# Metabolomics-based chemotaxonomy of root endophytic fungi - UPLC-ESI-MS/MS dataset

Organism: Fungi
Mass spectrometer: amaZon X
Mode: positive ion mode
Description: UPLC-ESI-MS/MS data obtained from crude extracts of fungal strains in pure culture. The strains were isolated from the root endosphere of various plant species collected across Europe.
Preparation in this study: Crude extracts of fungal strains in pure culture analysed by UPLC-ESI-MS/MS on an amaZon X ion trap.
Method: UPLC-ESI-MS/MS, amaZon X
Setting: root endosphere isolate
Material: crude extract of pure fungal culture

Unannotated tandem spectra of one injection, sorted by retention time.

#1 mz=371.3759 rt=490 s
peak_list = [(159.0925, 5), (171.1077, 4), (183.1091, 5), (187.0849, 4), (201.1098, 5), (209.0608, 4), (211.1299, 6), (215.1219, 5), (223.1512, 7), (235.1728, 5), (237.1112, 7), (239.1252, 8), (241.1214, 8), (251.1359, 6), (253.1648, 11), (255.1383, 10), (257.0814, 4), (259.1284, 8), (261.1492, 4), (269.2299, 4), (271.1124, 7), (273.1900, 8), (279.1477, 5), (281.1774, 5), (291.2729, 5), (293.1519, 4), (309.1901, 6), (317.2025, 5), (325.2002, 5), (335.2000, 24), (336.1890, 4), (341.2012, 6), (351.1883, 6), (352.3488, 4), (353.2374, 100), (354.2029, 22)]

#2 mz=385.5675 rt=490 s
peak_list = [(195.0513, 7), (201.0831, 9), (203.0852, 10), (211.0909, 10), (223.1216, 7), (235.1192, 9), (237.1775, 8), (239.1565, 14), (241.1217, 15), (243.0814, 7), (249.1927, 6), (253.1401, 11), (257.1087, 10), (259.0418, 9), (260.1201, 7), (267.1398, 8), (269.0787, 6), (270.2081, 7), (271.1474, 12), (290.1642, 6), (291.2499, 6), (296.2430, 6), (298.2368, 8), (311.1673, 7), (324.2380, 10), (330.1938, 6), (342.2081, 11), (348.2919, 19), (349.2356, 22), (354.2052, 16), (355.3127, 10), (356.1058, 6), (366.2231, 97), (366.8668, 6), (367.2189, 100), (368.2772, 29)]

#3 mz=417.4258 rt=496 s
peak_list = [(159.1321, 6), (217.1356, 5), (223.1141, 14), (224.1077, 5), (225.1073, 7), (235.1522, 8), (239.1324, 7), (249.1462, 7), (251.1178, 5), (253.1823, 5), (255.1475, 14), (267.1749, 4), (269.2411, 4), (271.1568, 5), (273.1868, 15), (275.1561, 7), (291.1937, 22), (292.1694, 6), (321.3310, 5), (331.2206, 11), (337.2177, 7), (341.2279, 8), (349.2288, 29), (350.1341, 4), (351.2058, 5), (354.2137, 4), (367.2436, 39), (368.1907, 10), (369.2419, 13), (372.0821, 4), (381.2516, 34), (382.2533, 15), (385.2244, 26), (387.2557, 8), (399.2554, 100), (400.2451, 25)]

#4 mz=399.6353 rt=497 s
peak_list = [(186.1276, 3), (201.0294, 3), (223.1893, 4), (227.1064, 5), (235.1591, 4), (237.1000, 4), (241.1812, 6), (253.1341, 6), (255.0515, 5), (259.1308, 4), (267.1250, 5), (273.0084, 7), (273.2012, 7), (275.1793, 6), (285.1095, 6), (286.0759, 6), (291.1732, 3), (293.1464, 3), (295.1367, 3), (311.2418, 3), (331.2092, 4), (339.1735, 5), (341.2190, 3), (349.2318, 11), (350.2420, 3), (353.2070, 5), (355.2342, 4), (363.1808, 6), (365.2241, 7), (367.2691, 25), (368.2662, 6), (369.0789, 3), (380.2182, 7), (381.2096, 100), (382.2498, 18), (383.2528, 7)]

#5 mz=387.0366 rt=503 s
peak_list = [(159.1357, 5), (173.0977, 5), (185.1024, 11), (201.0988, 8), (203.1417, 5), (209.1351, 6), (211.1384, 5), (213.1449, 4), (223.1464, 12), (225.1219, 15), (227.2061, 5), (235.1390, 6), (237.1693, 22), (239.1148, 6), (241.1189, 6), (243.1535, 12), (251.1442, 7), (253.1223, 7), (255.2192, 7), (277.2217, 11), (293.2394, 14), (294.1774, 5), (295.1839, 8), (311.1947, 10), (321.2462, 8), (323.2538, 5), (333.2456, 13), (339.2656, 18), (341.2502, 7), (349.1634, 4), (351.2455, 77), (352.2570, 24), (367.2151, 30), (368.2708, 9), (369.2502, 100), (370.2739, 21)]

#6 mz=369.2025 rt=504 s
peak_list = [(159.1177, 5), (185.1600, 7), (187.1566, 5), (201.1232, 8), (211.1710, 6), (213.1275, 7), (223.1204, 10), (225.1461, 20), (227.1708, 6), (235.1194, 6), (237.1500, 14), (238.1251, 7), (239.1218, 9), (241.1197, 8), (243.1889, 14), (251.1351, 8), (253.1666, 5), (255.1600, 14), (257.2212, 7), (277.2644, 5), (291.1753, 5), (293.2421, 13), (295.2137, 6), (309.1960, 6), (311.1808, 17), (321.1905, 6), (323.2846, 7), (333.2318, 20), (334.2650, 5), (339.2554, 19), (340.2051, 5), (341.2820, 6), (349.2287, 14), (350.2511, 7), (351.2366, 100), (352.2703, 27)]

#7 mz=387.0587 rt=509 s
peak_list = [(159.1548, 7), (183.1206, 6), (185.1901, 5), (201.1279, 6), (213.1479, 5), (217.1901, 5), (223.0782, 5), (225.1214, 5), (227.1528, 6), (237.1740, 9), (239.1369, 6), (241.1843, 6), (243.1357, 6), (253.1726, 9), (255.1801, 8), (257.1718, 5), (259.1053, 7), (277.1904, 5), (293.2002, 10), (309.2016, 6), (311.2240, 9), (321.2535, 7), (325.1945, 5), (333.3234, 7), (337.2000, 9), (339.2416, 12), (341.2135, 6), (349.2361, 14), (350.1616, 7), (351.2460, 37), (352.2959, 13), (355.2323, 7), (367.2176, 100), (368.2379, 21), (369.2322, 54), (370.3197, 42)]

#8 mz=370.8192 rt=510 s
peak_list = [(171.1852, 6), (173.1561, 7), (183.1038, 6), (199.0806, 8), (209.0914, 5), (211.1087, 8), (213.1150, 7), (223.1385, 10), (227.1777, 6), (235.1766, 7), (237.1669, 6), (239.0578, 10), (241.1190, 10), (243.1439, 6), (251.1517, 8), (253.1586, 8), (255.1304, 12), (261.1359, 5), (263.1711, 6), (267.1812, 7), (273.1343, 7), (275.1382, 6), (277.1923, 7), (279.1255, 6), (293.1709, 8), (295.2021, 10), (311.2632, 9), (317.2088, 7), (323.2011, 9), (325.2963, 6), (335.2275, 20), (341.1766, 15), (351.2356, 10), (352.2569, 8), (353.1907, 100), (354.2725, 24)]

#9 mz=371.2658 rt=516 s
peak_list = [(171.1482, 9), (185.1189, 19), (201.1167, 9), (209.0994, 9), (211.1634, 12), (223.1363, 15), (225.0907, 13), (227.0841, 11), (229.0961, 7), (231.1093, 6), (237.1282, 7), (239.1142, 7), (241.1470, 54), (242.1643, 18), (243.1522, 30), (253.1746, 14), (255.1746, 48), (256.1179, 10), (257.1295, 15), (273.2361, 7), (277.1104, 12), (279.1765, 13), (281.1572, 7), (291.2236, 10), (293.1645, 8), (295.1364, 11), (307.2101, 7), (325.2233, 10), (333.2266, 18), (335.2090, 10), (339.2034, 8), (350.9261, 7), (351.2386, 100), (352.2438, 40), (353.2147, 66), (354.2812, 10)]

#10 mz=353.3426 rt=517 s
peak_list = [(109.1219, 18), (137.0383, 22), (159.0741, 17), (171.0589, 19), (183.1028, 36), (195.1133, 19), (197.0758, 17), (209.0441, 25), (211.1208, 22), (221.1074, 47), (223.1171, 43), (224.0731, 16), (225.1367, 42), (227.1396, 16), (235.1397, 26), (237.1062, 43), (237.9614, 16), (241.1453, 61), (243.0322, 22), (249.1032, 21), (250.0766, 20), (253.1190, 23), (259.1696, 17), (277.1994, 48), (293.1971, 34), (294.1757, 22), (295.2096, 33), (297.2136, 17), (307.2181, 39), (311.2927, 23), (318.1467, 17), (323.1027, 17), (333.1882, 100), (334.1772, 75), (335.1870, 81), (336.2542, 30)]

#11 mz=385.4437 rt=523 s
peak_list = [(159.1317, 4), (187.1102, 4), (197.0471, 5), (209.1102, 6), (213.1014, 5), (223.0840, 5), (225.0976, 4), (227.1302, 4), (235.1736, 4), (239.1380, 6), (241.1089, 8), (243.2097, 7), (245.0697, 4), (253.1086, 8), (255.1570, 12), (257.1108, 5), (259.1133, 8), (267.1552, 4), (269.1430, 5), (271.0946, 9), (273.1854, 6), (277.1076, 5), (293.1502, 5), (295.1855, 6), (309.1896, 9), (327.1979, 7), (337.2330, 8), (339.2728, 10), (349.2024, 17), (355.2376, 14), (356.2950, 7), (365.2346, 5), (366.2733, 31), (366.8943, 5), (367.2327, 100), (368.2289, 19)]

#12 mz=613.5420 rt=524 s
peak_list = [(280.1418, 7), (330.1782, 4), (345.2419, 3), (347.1668, 3), (354.1823, 17), (362.0901, 3), (381.1726, 12), (382.2853, 3), (390.2730, 5), (399.2615, 6), (400.2807, 4), (401.3254, 3), (407.1455, 19), (408.1316, 4), (466.3118, 24), (467.3109, 50), (468.2663, 4), (469.2861, 5), (485.2407, 71), (486.2802, 23), (487.2162, 3), (519.6781, 4), (548.1159, 3), (565.1785, 3), (568.2874, 91), (569.2956, 36), (570.3033, 10), (576.3344, 3), (585.4689, 4), (586.4600, 3), (595.2449, 7), (596.2630, 100), (597.2745, 21), (597.4228, 6), (598.4871, 3), (603.4906, 3)]
